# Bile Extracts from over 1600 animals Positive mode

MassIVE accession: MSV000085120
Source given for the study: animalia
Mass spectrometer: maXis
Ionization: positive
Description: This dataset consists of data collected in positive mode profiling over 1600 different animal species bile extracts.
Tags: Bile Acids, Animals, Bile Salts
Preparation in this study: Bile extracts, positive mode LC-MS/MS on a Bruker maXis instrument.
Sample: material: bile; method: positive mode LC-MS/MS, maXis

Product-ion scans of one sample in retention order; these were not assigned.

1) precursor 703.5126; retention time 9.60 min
peakList <- data.frame(mass_to_charge = c(158.966, 188.107, 226.952, 227.940, 230.160, 286.143, 294.932, 304.137, 304.156, 322.153, 323.171, 350.162, 434.281, 461.258, 462.271, 479.254, 480.236, 564.487, 575.533, 591.385, 592.271, 592.390, 593.400, 632.410, 647.456, 700.487, 701.538, 703.509),
  y = c(42, 11, 196, 12, 14, 49, 22, 13, 21, 24, 19, 19, 21, 14, 18, 67, 13, 14, 12, 250, 11, 134, 16, 11, 12, 14, 18, 1000))

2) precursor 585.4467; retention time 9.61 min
peakList <- data.frame(mass_to_charge = c(114.057, 158.968, 177.054, 182.884, 185.890, 205.000, 216.925, 226.958, 282.285, 301.214, 327.225, 333.164, 451.005, 511.336, 529.381, 558.027, 583.354, 583.407, 583.454, 585.452),
  y = c(47, 200, 84, 49, 45, 70, 59, 80, 49, 45, 81, 68, 45, 53, 189, 46, 89, 92, 60, 1000))

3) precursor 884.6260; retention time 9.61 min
peakList <- data.frame(mass_to_charge = c(158.964, 200.952, 216.919, 218.900, 226.950, 270.973, 286.074, 302.141, 302.175, 336.924, 346.165, 352.868, 362.928, 363.142, 364.168, 374.147, 392.139, 392.175, 406.189, 443.329, 446.270, 712.481, 772.523, 824.446, 824.590, 825.628, 882.442, 884.618),
  y = c(90, 158, 149, 57, 250, 78, 55, 65, 56, 72, 72, 57, 62, 78, 89, 128, 73, 59, 60, 76, 54, 97, 74, 58, 78, 99, 55, 1000))

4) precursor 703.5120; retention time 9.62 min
peakList <- data.frame(mass_to_charge = c(158.966, 216.920, 226.953, 227.956, 245.121, 286.145, 294.940, 304.147, 322.160, 350.160, 367.131, 461.217, 461.253, 479.144, 479.263, 480.265, 535.326, 591.217, 591.294, 591.382, 592.261, 592.392, 593.393, 594.407, 632.432, 647.427, 701.521, 703.511),
  y = c(27, 7, 85, 11, 7, 14, 7, 15, 22, 15, 19, 6, 14, 6, 70, 27, 9, 7, 26, 262, 12, 87, 26, 7, 6, 8, 12, 1000))

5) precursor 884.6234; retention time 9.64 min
peakList <- data.frame(mass_to_charge = c(135.003, 174.064, 200.951, 216.924, 218.914, 226.949, 280.893, 300.160, 311.903, 374.163, 389.884, 392.102, 392.173, 420.876, 474.944, 513.375, 712.477, 824.516, 824.570, 825.496, 825.607, 881.629, 884.624),
  y = c(83, 50, 105, 100, 46, 157, 50, 55, 44, 123, 45, 56, 96, 85, 43, 51, 60, 65, 122, 101, 72, 53, 1000))

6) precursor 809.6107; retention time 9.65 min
peakList <- data.frame(mass_to_charge = c(139.121, 158.960, 184.052, 184.075, 200.954, 206.900, 226.953, 232.906, 308.164, 325.099, 336.923, 380.900, 411.172, 441.007, 500.323, 518.148, 527.345, 528.362, 531.457, 558.472, 738.438, 778.693, 809.612),
  y = c(35, 40, 37, 81, 137, 51, 181, 47, 35, 36, 47, 33, 35, 34, 48, 34, 48, 39, 33, 35, 35, 35, 1000))

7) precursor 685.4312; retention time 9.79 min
peakList <- data.frame(mass_to_charge = c(216.929, 685.432),
  y = c(6, 1000))

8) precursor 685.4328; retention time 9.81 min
peakList <- data.frame(mass_to_charge = c(685.433),
  y = c(1000))

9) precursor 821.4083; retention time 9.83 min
peakList <- data.frame(mass_to_charge = c(135.006, 139.003, 148.962, 158.962, 160.107, 163.003, 216.926, 226.945, 286.906, 323.187, 344.864, 412.826, 427.866, 542.260, 561.496, 685.131, 685.436, 686.088, 686.443, 687.389, 687.442, 688.443, 704.372, 726.469, 803.028, 819.502, 819.599, 819.681),
  y = c(63, 49, 41, 50, 61, 44, 203, 260, 44, 44, 55, 43, 44, 87, 45, 43, 1000, 43, 411, 68, 212, 44, 51, 63, 47, 50, 81, 48))

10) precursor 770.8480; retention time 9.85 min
peakList <- data.frame(mass_to_charge = c(140.067, 158.966, 188.926, 200.952, 226.900, 226.951, 266.162, 294.912, 294.943, 347.164, 362.926, 377.150, 430.855, 430.914, 500.840, 504.880, 631.416, 633.565, 666.521),
  y = c(34, 352, 32, 45, 49, 1000, 29, 59, 44, 31, 154, 39, 33, 81, 43, 30, 28, 29, 37))

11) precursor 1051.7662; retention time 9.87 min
peakList <- data.frame(mass_to_charge = c(163.033, 200.955, 216.931, 226.899, 226.953, 274.883, 294.926, 310.290, 336.927, 362.901, 404.908, 430.911, 540.891, 594.553, 669.258, 686.354, 686.426, 773.893, 850.695, 851.658, 859.767, 986.698, 1051.769),
  y = c(32, 49, 62, 34, 273, 32, 42, 39, 69, 70, 35, 42, 43, 35, 34, 32, 36, 33, 38, 43, 31, 57, 1000))

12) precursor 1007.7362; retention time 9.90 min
peakList <- data.frame(mass_to_charge = c(158.963, 200.916, 200.951, 216.920, 226.906, 226.951, 227.955, 265.954, 276.949, 294.932, 308.263, 309.277, 336.939, 362.928, 392.929, 404.918, 406.949, 430.881, 430.917, 462.898, 464.885, 528.859, 532.890, 1003.633, 1003.692, 1004.673, 1005.717, 1007.745),
  y = c(21, 18, 37, 23, 20, 134, 26, 18, 18, 49, 36, 35, 33, 48, 29, 25, 17, 29, 61, 17, 21, 17, 19, 18, 27, 18, 21, 1000))

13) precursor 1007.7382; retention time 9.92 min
peakList <- data.frame(mass_to_charge = c(158.963, 164.926, 200.946, 226.948, 270.948, 270.980, 294.940, 298.028, 309.270, 310.272, 326.227, 326.900, 336.910, 352.898, 362.927, 377.109, 394.890, 395.143, 404.934, 430.917, 498.907, 528.824, 540.907, 566.842, 937.680, 1004.663, 1005.684, 1007.737),
  y = c(49, 16, 26, 111, 20, 18, 20, 19, 22, 16, 20, 20, 23, 16, 27, 16, 18, 23, 21, 37, 15, 26, 16, 15, 17, 20, 44, 1000))

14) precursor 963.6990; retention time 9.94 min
peakList <- data.frame(mass_to_charge = c(158.965, 171.044, 216.919, 226.952, 270.972, 294.940, 299.194, 307.263, 310.277, 352.865, 352.895, 354.878, 362.934, 410.836, 420.880, 430.922, 440.907, 488.876, 556.863, 624.852, 640.621, 685.421, 699.083, 824.473, 893.516, 894.679, 961.692, 963.712),
  y = c(46, 13, 24, 112, 14, 12, 14, 17, 15, 13, 34, 15, 35, 11, 34, 16, 11, 11, 20, 13, 24, 11, 11, 32, 11, 11, 11, 1000))

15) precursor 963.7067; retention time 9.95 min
peakList <- data.frame(mass_to_charge = c(158.960, 175.954, 200.930, 216.923, 226.954, 270.978, 294.947, 307.246, 308.246, 309.280, 310.269, 352.890, 354.893, 362.832, 362.924, 420.851, 422.879, 423.098, 430.890, 488.873, 556.783, 559.505, 622.631, 685.433, 824.508, 825.524, 961.658, 963.707),
  y = c(26, 9, 11, 41, 104, 11, 12, 10, 8, 13, 8, 17, 16, 7, 13, 11, 9, 7, 12, 14, 8, 9, 13, 8, 11, 7, 11, 1000))

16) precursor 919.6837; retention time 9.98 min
peakList <- data.frame(mass_to_charge = c(158.965, 200.954, 216.925, 218.919, 226.954, 256.243, 256.262, 259.079, 261.106, 265.100, 294.945, 305.097, 310.906, 311.106, 333.111, 351.105, 362.912, 368.881, 430.876, 588.513, 848.581, 848.661, 850.652, 851.621, 852.680, 858.623, 917.643, 919.686),
  y = c(21, 12, 37, 12, 75, 17, 19, 12, 12, 12, 12, 11, 13, 11, 12, 39, 11, 12, 11, 11, 11, 14, 16, 13, 12, 17, 99, 1000))

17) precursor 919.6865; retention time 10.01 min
peakList <- data.frame(mass_to_charge = c(157.120, 158.963, 216.924, 226.954, 227.958, 232.902, 250.940, 256.258, 257.276, 294.941, 309.279, 311.116, 333.095, 336.934, 351.114, 362.925, 430.922, 434.254, 805.464, 806.470, 849.656, 850.569, 850.677, 851.690, 858.605, 902.707, 917.636, 919.688),
  y = c(16, 40, 18, 56, 21, 13, 12, 37, 16, 13, 12, 16, 12, 12, 38, 30, 28, 13, 12, 12, 16, 12, 24, 29, 12, 16, 56, 1000))

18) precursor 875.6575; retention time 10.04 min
peakList <- data.frame(mass_to_charge = c(135.000, 200.952, 216.914, 218.914, 226.953, 270.965, 330.286, 336.932, 875.658),
  y = c(15, 74, 19, 18, 81, 14, 16, 23, 1000))

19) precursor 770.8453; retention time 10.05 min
peakList <- data.frame(mass_to_charge = c(147.106, 158.922, 158.961, 159.936, 185.084, 200.949, 216.928, 226.951, 227.953, 228.956, 262.026, 274.815, 284.893, 294.939, 298.033, 301.110, 316.925, 362.131, 362.924, 363.918, 366.248, 383.261, 430.901, 451.072, 657.485, 768.614),
  y = c(22, 30, 137, 21, 22, 50, 25, 1000, 80, 35, 28, 23, 24, 78, 26, 22, 21, 21, 121, 24, 22, 22, 35, 22, 23, 57))

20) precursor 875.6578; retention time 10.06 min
peakList <- data.frame(mass_to_charge = c(135.008, 158.968, 200.930, 216.917, 226.950, 270.978, 294.934, 307.278, 310.096, 336.926, 362.914, 398.205, 538.826, 873.620, 875.655),
  y = c(35, 48, 37, 40, 99, 40, 58, 26, 31, 46, 34, 27, 30, 49, 1000))

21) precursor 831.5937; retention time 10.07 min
peakList <- data.frame(mass_to_charge = c(158.970, 162.064, 216.925, 218.918, 223.959, 226.902, 226.951, 227.958, 270.982, 285.056, 287.167, 294.944, 301.140, 352.881, 354.893, 355.044, 362.914, 391.280, 420.836, 422.884, 430.927, 489.002, 558.876, 607.295, 719.379, 719.464, 720.482, 831.601),
  y = c(43, 23, 96, 38, 27, 29, 359, 38, 47, 22, 25, 82, 56, 23, 38, 22, 39, 30, 34, 26, 26, 24, 27, 29, 36, 141, 31, 1000))

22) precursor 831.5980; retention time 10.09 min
peakList <- data.frame(mass_to_charge = c(158.964, 161.113, 200.955, 216.919, 218.921, 226.952, 246.927, 250.188, 267.080, 270.977, 284.089, 284.914, 285.061, 294.925, 294.959, 301.145, 352.885, 354.891, 362.923, 393.226, 420.884, 422.871, 430.919, 589.315, 607.379, 719.455, 720.486, 773.595),
  y = c(297, 65, 214, 243, 181, 1000, 67, 81, 92, 91, 75, 66, 66, 108, 87, 91, 110, 78, 154, 122, 74, 140, 99, 85, 66, 272, 141, 80))

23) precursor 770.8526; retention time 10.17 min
peakList <- data.frame(mass_to_charge = c(129.993, 158.965, 176.067, 200.944, 216.925, 226.949, 227.960, 243.928, 247.164, 294.942, 296.984, 362.925, 365.950, 377.143, 405.194, 430.886, 430.918, 634.433, 634.563, 767.555, 767.591, 768.618),
  y = c(20, 157, 19, 18, 22, 1000, 54, 25, 17, 60, 17, 122, 24, 23, 28, 23, 44, 17, 29, 20, 29, 21))

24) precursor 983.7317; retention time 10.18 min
peakList <- data.frame(mass_to_charge = c(158.967, 200.914, 200.951, 216.911, 226.954, 268.935, 270.976, 349.937, 352.897, 362.921, 373.214, 397.235, 404.922, 437.194, 439.872, 714.502, 845.627, 848.667, 983.743),
  y = c(92, 51, 83, 80, 201, 50, 69, 53, 91, 82, 59, 50, 117, 103, 56, 60, 53, 86, 1000))

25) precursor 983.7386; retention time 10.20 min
peakList <- data.frame(mass_to_charge = c(135.003, 158.971, 175.001, 175.037, 200.941, 216.923, 218.930, 226.949, 231.077, 259.092, 270.982, 301.217, 303.063, 328.790, 362.925, 404.899, 437.875, 447.917, 478.855, 498.916, 640.795, 983.737),
  y = c(39, 38, 22, 23, 27, 66, 26, 139, 22, 27, 30, 22, 25, 23, 26, 31, 22, 21, 30, 28, 25, 1000))

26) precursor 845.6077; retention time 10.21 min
peakList <- data.frame(mass_to_charge = c(158.972, 205.086, 207.098, 216.924, 217.092, 226.950, 235.098, 251.096, 269.105, 279.048, 279.085, 281.091, 297.025, 297.099, 303.084, 336.932, 404.927, 596.850, 621.386, 673.472, 733.464, 785.522, 785.594, 786.582, 842.591, 842.648, 843.617, 845.613),
  y = c(48, 31, 73, 78, 75, 105, 61, 37, 28, 44, 170, 27, 41, 294, 34, 74, 35, 29, 35, 89, 59, 30, 161, 57, 30, 62, 101, 1000))

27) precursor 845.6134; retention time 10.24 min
peakList <- data.frame(mass_to_charge = c(158.963, 159.965, 200.955, 207.102, 216.932, 226.946, 243.940, 251.088, 279.087, 281.094, 297.094, 298.109, 317.164, 336.924, 404.927, 561.329, 673.477, 730.553, 733.458, 734.474, 785.489, 785.547, 785.581, 786.587, 842.632, 843.609, 843.664, 845.608),
  y = c(45, 29, 78, 41, 48, 188, 36, 83, 211, 56, 287, 30, 29, 30, 47, 59, 67, 37, 66, 34, 47, 56, 55, 32, 76, 63, 62, 1000))

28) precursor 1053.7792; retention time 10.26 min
peakList <- data.frame(mass_to_charge = c(158.968, 200.954, 216.933, 226.954, 243.927, 270.977, 294.938, 309.274, 310.284, 336.920, 352.894, 362.927, 430.913, 447.888, 451.188, 506.902, 574.965, 751.747, 843.503, 845.620, 984.724, 1053.778),
  y = c(21, 28, 20, 180, 27, 44, 29, 52, 31, 21, 23, 23, 38, 23, 21, 25, 23, 23, 21, 33, 29, 1000))

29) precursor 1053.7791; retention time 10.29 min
peakList <- data.frame(mass_to_charge = c(158.966, 226.912, 226.950, 309.274, 317.147, 430.906, 846.596, 1049.838, 1053.787),
  y = c(68, 94, 264, 81, 28, 38, 30, 38, 1000))

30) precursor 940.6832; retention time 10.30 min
peakList <- data.frame(mass_to_charge = c(158.963, 200.957, 216.919, 226.902, 226.952, 227.960, 254.998, 270.981, 294.934, 303.083, 310.928, 328.135, 336.909, 347.176, 362.879, 362.925, 392.183, 393.174, 430.917, 451.111, 465.949, 488.879, 498.894, 566.898, 600.926, 671.388, 671.439, 881.690),
  y = c(280, 101, 88, 112, 1000, 65, 70, 74, 184, 197, 118, 59, 79, 93, 80, 270, 88, 70, 225, 70, 65, 85, 71, 82, 59, 65, 72, 62))

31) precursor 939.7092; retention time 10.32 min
peakList <- data.frame(mass_to_charge = c(158.965, 216.927, 226.954, 227.954, 270.980, 294.932, 303.085, 362.910, 363.922, 399.123, 404.947, 430.870, 430.904, 431.929, 460.855, 464.875, 464.916, 530.888, 657.415, 668.877, 828.566, 939.716),
  y = c(60, 92, 591, 51, 40, 78, 51, 157, 40, 42, 33, 39, 36, 38, 56, 38, 44, 38, 34, 36, 46, 1000))

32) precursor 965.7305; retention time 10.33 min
peakList <- data.frame(mass_to_charge = c(158.971, 167.059, 200.956, 216.925, 217.020, 218.921, 226.955, 294.940, 308.871, 309.282, 310.286, 336.929, 352.899, 354.883, 362.864, 404.912, 420.802, 420.891, 430.917, 488.879, 556.882, 685.424, 830.511, 831.502, 962.959, 963.648, 963.705, 965.731),
  y = c(16, 6, 7, 18, 6, 16, 69, 15, 6, 39, 20, 7, 22, 10, 6, 6, 6, 34, 9, 23, 7, 6, 8, 8, 6, 7, 9, 1000))

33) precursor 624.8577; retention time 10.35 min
peakList <- data.frame(mass_to_charge = c(158.942, 158.968, 200.941, 216.923, 217.049, 218.047, 218.903, 226.951, 249.060, 270.963, 289.927, 311.292, 313.304, 323.004, 340.359, 353.925, 393.979, 415.963, 455.997, 457.983, 475.998, 477.980, 540.003, 558.003, 621.816, 621.891, 622.027, 623.019),
  y = c(53, 230, 40, 263, 52, 36, 70, 357, 36, 41, 37, 47, 48, 37, 38, 48, 67, 49, 50, 42, 37, 89, 186, 65, 38, 68, 1000, 226))

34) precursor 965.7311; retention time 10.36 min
peakList <- data.frame(mass_to_charge = c(158.967, 177.111, 200.948, 216.887, 216.912, 218.917, 226.950, 227.957, 243.932, 270.975, 284.912, 294.944, 309.280, 310.249, 310.285, 311.289, 352.895, 362.927, 420.885, 422.877, 430.896, 488.868, 490.871, 566.893, 830.472, 895.693, 963.736, 965.726),
  y = c(31, 5, 7, 6, 12, 13, 51, 7, 6, 7, 5, 16, 18, 11, 12, 11, 10, 9, 18, 9, 9, 9, 6, 6, 6, 6, 8, 1000))

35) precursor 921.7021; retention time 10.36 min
peakList <- data.frame(mass_to_charge = c(104.105, 156.985, 200.935, 216.925, 226.953, 242.929, 269.077, 285.111, 294.941, 309.281, 310.272, 311.931, 312.044, 328.886, 336.933, 362.925, 378.916, 378.996, 417.973, 430.913, 447.879, 498.901, 722.538, 918.659, 919.683, 921.706),
  y = c(14, 14, 13, 19, 141, 15, 13, 13, 32, 26, 21, 41, 15, 14, 15, 24, 15, 14, 13, 19, 27, 19, 15, 17, 23, 1000))

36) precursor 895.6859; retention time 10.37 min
peakList <- data.frame(mass_to_charge = c(158.968, 159.976, 200.949, 201.015, 216.923, 226.950, 242.931, 265.961, 270.966, 294.934, 309.276, 336.929, 352.898, 354.871, 360.892, 362.917, 418.794, 420.886, 421.859, 422.872, 474.827, 488.834, 537.414, 556.844, 760.546, 824.492, 825.509, 895.683),
  y = c(90, 31, 93, 32, 152, 330, 30, 35, 38, 44, 33, 42, 127, 34, 31, 76, 29, 140, 34, 56, 38, 33, 36, 34, 33, 47, 78, 1000))

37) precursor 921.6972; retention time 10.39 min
peakList <- data.frame(mass_to_charge = c(158.966, 223.955, 226.950, 243.945, 270.984, 294.915, 294.942, 309.269, 310.275, 310.930, 310.977, 316.144, 336.926, 362.926, 378.910, 380.842, 447.893, 921.700),
  y = c(12, 5, 55, 7, 7, 5, 6, 11, 8, 7, 6, 6, 7, 7, 10, 5, 6, 1000))

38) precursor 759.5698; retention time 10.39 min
peakList <- data.frame(mass_to_charge = c(135.002, 158.965, 200.951, 216.922, 218.913, 226.951, 294.921, 318.976, 325.151, 352.891, 354.027, 354.888, 362.930, 366.947, 387.005, 405.178, 430.924, 517.297, 535.325, 536.346, 619.850, 647.343, 647.455, 648.384, 648.461, 649.449, 690.598, 759.571),
  y = c(20, 104, 28, 79, 43, 223, 16, 16, 16, 27, 15, 16, 36, 16, 16, 19, 18, 19, 66, 42, 17, 31, 142, 21, 86, 18, 17, 1000))

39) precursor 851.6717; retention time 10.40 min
peakList <- data.frame(mass_to_charge = c(148.932, 158.964, 216.915, 226.952, 265.905, 310.837, 310.930, 312.038, 352.906, 362.894, 379.905, 430.914, 525.264, 735.435, 849.592),
  y = c(107, 189, 126, 1000, 98, 132, 148, 111, 129, 145, 110, 106, 98, 100, 110))

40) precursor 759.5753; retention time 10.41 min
peakList <- data.frame(mass_to_charge = c(158.963, 200.953, 216.849, 216.923, 218.925, 226.952, 270.966, 283.966, 284.895, 294.929, 352.858, 352.887, 362.872, 362.939, 391.269, 420.880, 423.186, 517.314, 535.208, 535.318, 536.325, 647.452, 648.383, 648.454, 649.457, 693.478, 757.526, 759.574),
  y = c(48, 17, 11, 130, 34, 148, 24, 13, 12, 12, 22, 16, 15, 16, 13, 19, 26, 18, 11, 67, 22, 153, 14, 87, 22, 13, 12, 1000))

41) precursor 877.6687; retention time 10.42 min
peakList <- data.frame(mass_to_charge = c(158.967, 200.952, 216.921, 226.953, 265.961, 269.994, 286.907, 294.940, 318.997, 336.927, 362.904, 404.915, 430.921, 472.923, 479.108, 538.796, 759.604, 877.678),
  y = c(44, 47, 73, 150, 18, 34, 19, 27, 18, 38, 29, 43, 23, 22, 19, 19, 24, 1000))

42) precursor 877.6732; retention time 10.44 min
peakList <- data.frame(mass_to_charge = c(134.023, 158.968, 162.058, 200.955, 216.916, 226.951, 260.970, 270.963, 298.946, 303.054, 336.908, 362.890, 404.917, 406.905, 437.877, 470.989, 472.901, 511.878, 540.893, 560.396, 659.299, 705.616, 875.706, 877.678),
  y = c(8, 22, 10, 36, 8, 95, 8, 18, 8, 15, 19, 18, 12, 8, 13, 10, 26, 8, 8, 11, 8, 8, 8, 1000))

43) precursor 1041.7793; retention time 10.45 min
peakList <- data.frame(mass_to_charge = c(158.967, 200.950, 216.924, 226.951, 226.994, 243.922, 270.986, 294.939, 301.857, 317.115, 362.900, 362.926, 410.859, 430.846, 430.917, 498.840, 498.902, 566.879, 634.884, 704.611, 705.634, 770.839, 836.569, 836.624, 907.065, 1041.776),
  y = c(148, 68, 47, 1000, 47, 58, 66, 161, 47, 44, 282, 350, 50, 52, 441, 54, 230, 88, 106, 69, 43, 75, 51, 57, 50, 936))

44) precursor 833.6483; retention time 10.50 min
peakList <- data.frame(mass_to_charge = c(156.988, 158.966, 200.932, 200.959, 216.921, 218.917, 226.953, 354.889, 362.925, 376.924, 383.086, 430.920, 498.901, 560.509, 818.627, 830.495, 830.635, 830.784, 831.524, 833.649),
  y = c(34, 83, 35, 28, 57, 68, 362, 25, 80, 28, 25, 52, 52, 23, 23, 25, 27, 39, 42, 1000))

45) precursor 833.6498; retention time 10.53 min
peakList <- data.frame(mass_to_charge = c(135.004, 139.154, 158.966, 172.036, 200.949, 216.930, 218.901, 218.923, 226.949, 256.008, 268.962, 270.969, 277.173, 294.936, 298.023, 336.922, 354.890, 362.917, 422.879, 592.793, 652.578, 830.489, 831.631, 833.646),
  y = c(24, 20, 71, 20, 33, 24, 25, 70, 331, 24, 20, 22, 23, 55, 22, 27, 24, 62, 27, 20, 20, 20, 29, 1000))

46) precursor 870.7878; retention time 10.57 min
peakList <- data.frame(mass_to_charge = c(134.026, 158.968, 200.951, 202.998, 216.927, 226.952, 227.961, 256.969, 269.992, 270.978, 284.902, 309.275, 362.928, 363.922, 392.889, 396.792, 406.948, 420.874, 430.914, 447.197, 447.889, 460.989, 463.199, 498.853, 498.893, 665.500, 736.583, 868.692),
  y = c(51, 121, 62, 57, 118, 1000, 63, 57, 69, 57, 62, 66, 223, 86, 67, 51, 52, 57, 312, 59, 68, 79, 57, 72, 60, 62, 56, 252))

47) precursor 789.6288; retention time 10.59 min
peakList <- data.frame(mass_to_charge = c(107.970, 135.005, 158.963, 176.064, 181.010, 184.071, 200.953, 216.919, 226.952, 243.935, 246.990, 256.955, 270.967, 292.971, 311.932, 312.041, 313.014, 323.131, 327.001, 336.933, 353.229, 362.926, 446.898, 447.904, 721.576, 722.583, 723.585, 789.620),
  y = c(72, 90, 193, 64, 48, 78, 63, 42, 558, 133, 40, 41, 62, 62, 54, 47, 65, 43, 41, 44, 47, 108, 54, 45, 57, 72, 56, 1000))

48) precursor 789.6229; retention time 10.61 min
peakList <- data.frame(mass_to_charge = c(158.967, 200.951, 216.926, 226.917, 226.954, 227.959, 243.938, 270.978, 286.048, 294.915, 310.901, 310.924, 311.924, 324.990, 379.927, 465.228, 587.552, 721.467, 722.594, 789.621),
  y = c(73, 68, 65, 54, 427, 39, 77, 39, 34, 51, 44, 37, 43, 41, 43, 35, 50, 39, 38, 1000))

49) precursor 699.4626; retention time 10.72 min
peakList <- data.frame(mass_to_charge = c(147.120, 149.024, 158.964, 189.159, 200.955, 226.950, 247.022, 247.955, 294.936, 302.866, 302.983, 303.081, 304.009, 304.083, 305.094, 317.184, 357.155, 362.914),
  y = c(18, 50, 176, 20, 31, 860, 19, 18, 57, 18, 23, 1000, 29, 140, 37, 22, 18, 34))

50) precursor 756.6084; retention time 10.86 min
peakList <- data.frame(mass_to_charge = c(132.987, 158.963, 200.945, 204.056, 216.926, 218.920, 226.951, 244.996, 270.963, 296.896, 301.170, 301.909, 325.202, 329.239, 416.945, 430.902, 633.885, 647.411, 686.603, 687.607, 688.481, 688.618, 689.618, 690.623, 691.642),
  y = c(52, 116, 55, 38, 94, 37, 128, 40, 56, 40, 38, 41, 38, 39, 40, 62, 39, 53, 145, 106, 65, 1000, 490, 98, 67))

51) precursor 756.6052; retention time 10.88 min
peakList <- data.frame(mass_to_charge = c(216.911, 226.953, 243.936, 283.962, 285.020, 294.934, 352.860, 360.161, 372.901, 416.977, 481.226, 686.595, 687.488, 687.556, 688.449, 688.620, 689.443, 689.490, 689.564, 689.610, 690.609, 691.477),
  y = c(30, 196, 28, 28, 28, 42, 30, 28, 32, 31, 39, 76, 30, 37, 29, 1000, 31, 70, 199, 381, 119, 33))
